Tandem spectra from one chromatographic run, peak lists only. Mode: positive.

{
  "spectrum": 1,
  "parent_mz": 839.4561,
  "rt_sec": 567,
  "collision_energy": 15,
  "peaks": {"110.0702": 284, "120.0808": 999, "129.1032": 304, "172.1178": 527, "173.1295": 212, "217.1361": 519, "272.9778": 329, "273.1354": 226, "301.1313": 333, "344.6637": 219, "357.0607": 215, "408.1849": 266, "493.7754": 212, "612.3552": 239, "615.2928": 246, "628.3303": 364, "635.0191": 239, "672.0389": 246, "694.2739": 461, "725.3669": 286, "775.3965": 316, "796.9037": 327, "797.9423": 290, "819.9099": 242, "825.8011": 773, "826.1373": 214, "827.2225": 229, "836.2635": 280}
}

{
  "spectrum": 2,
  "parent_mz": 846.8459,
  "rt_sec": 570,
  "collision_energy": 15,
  "peaks": {"110.0716": 433, "120.0810": 999, "129.1025": 441, "176.8774": 514, "187.1073": 426, "189.0905": 603, "195.0746": 698, "217.1323": 753, "217.1371": 411, "230.1217": 455, "245.1339": 573, "301.1333": 397, "525.9185": 419, "648.3414": 463, "685.3655": 448, "703.2233": 433, "722.3766": 411, "731.3646": 463, "736.3853": 588, "737.0246": 404, "743.2695": 757, "764.3503": 551, "791.8975": 455, "793.7787": 448, "828.3105": 419, "842.7485": 529, "843.4308": 419, "846.8362": 537}
}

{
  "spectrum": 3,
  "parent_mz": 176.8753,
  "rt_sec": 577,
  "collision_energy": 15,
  "peaks": {"112.1122": 266, "132.8870": 999, "135.0808": 466, "157.1576": 186, "176.8741": 802}
}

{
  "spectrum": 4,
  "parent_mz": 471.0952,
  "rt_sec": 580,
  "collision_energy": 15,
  "peaks": {"176.8757": 999, "178.8734": 320, "471.0944": 42}
}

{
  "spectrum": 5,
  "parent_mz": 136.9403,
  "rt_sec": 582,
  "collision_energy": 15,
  "peaks": {"108.8510": 454, "119.0352": 999}
}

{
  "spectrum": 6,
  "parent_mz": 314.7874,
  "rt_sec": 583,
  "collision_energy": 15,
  "peaks": {"176.8759": 999, "178.8720": 93}
}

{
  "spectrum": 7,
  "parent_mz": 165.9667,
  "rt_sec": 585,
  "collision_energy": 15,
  "peaks": {"101.0067": 938, "101.9982": 387, "103.1152": 530, "108.9788": 383, "110.0061": 530, "110.0996": 548, "110.1070": 408, "111.0013": 408, "114.0251": 449, "115.8840": 754, "115.9467": 571, "117.0059": 408, "118.9528": 489, "118.9887": 548, "119.0126": 489, "121.0358": 379, "122.1110": 775, "128.9680": 591, "129.1676": 608, "129.9039": 999, "129.9178": 693, "132.0030": 836, "134.0709": 428, "142.0367": 530, "142.9539": 387, "154.1569": 571, "161.0958": 672, "163.1606": 383}
}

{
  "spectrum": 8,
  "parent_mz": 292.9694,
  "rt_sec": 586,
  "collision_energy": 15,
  "peaks": {"116.0579": 235, "138.8509": 293, "165.9693": 999, "166.1994": 118, "167.9651": 118, "172.0729": 193, "192.0685": 218, "269.3322": 118}
}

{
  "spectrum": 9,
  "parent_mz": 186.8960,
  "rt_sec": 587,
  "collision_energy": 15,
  "peaks": {"130.0496": 742, "141.0489": 307, "143.0752": 416, "143.1191": 999}
}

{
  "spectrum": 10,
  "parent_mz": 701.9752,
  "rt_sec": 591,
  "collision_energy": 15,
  "peaks": {"156.8862": 14, "174.8965": 17, "176.8753": 229, "178.8735": 57, "212.8520": 37, "212.9540": 11, "212.9612": 12, "214.8520": 8, "250.8084": 8, "314.7899": 19, "316.9538": 25, "316.9611": 37, "318.9542": 9, "334.9674": 49, "334.9759": 13, "372.9274": 11, "414.9310": 12, "452.6984": 34, "452.8898": 42, "454.6971": 10, "454.8881": 9, "461.9338": 16, "507.0449": 32, "507.0551": 26, "508.6712": 14, "566.9148": 24, "590.6102": 9, "701.9753": 999}
}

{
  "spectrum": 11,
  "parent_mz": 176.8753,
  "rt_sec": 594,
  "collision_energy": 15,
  "peaks": {"100.8938": 172, "100.9844": 211, "103.0409": 134, "104.0051": 103, "104.0272": 184, "111.1239": 180, "117.0793": 123, "119.0156": 107, "120.1198": 107, "122.9936": 199, "124.8427": 126, "130.0284": 114, "134.8495": 149, "136.0926": 126, "136.1693": 169, "137.0053": 142, "137.0251": 199, "137.0432": 123, "138.9793": 123, "140.1455": 165, "146.0745": 134, "148.9162": 115, "150.9728": 115, "152.1850": 149, "157.9881": 142, "163.0545": 157, "164.1644": 115, "176.8750": 999}
}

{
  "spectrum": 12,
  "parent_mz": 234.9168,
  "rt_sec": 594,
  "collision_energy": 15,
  "peaks": {"110.0706": 340, "137.0332": 999, "184.1198": 545, "203.9473": 403, "211.1875": 409, "219.0970": 522}
}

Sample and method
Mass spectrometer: Waters SYNAPT G2-S
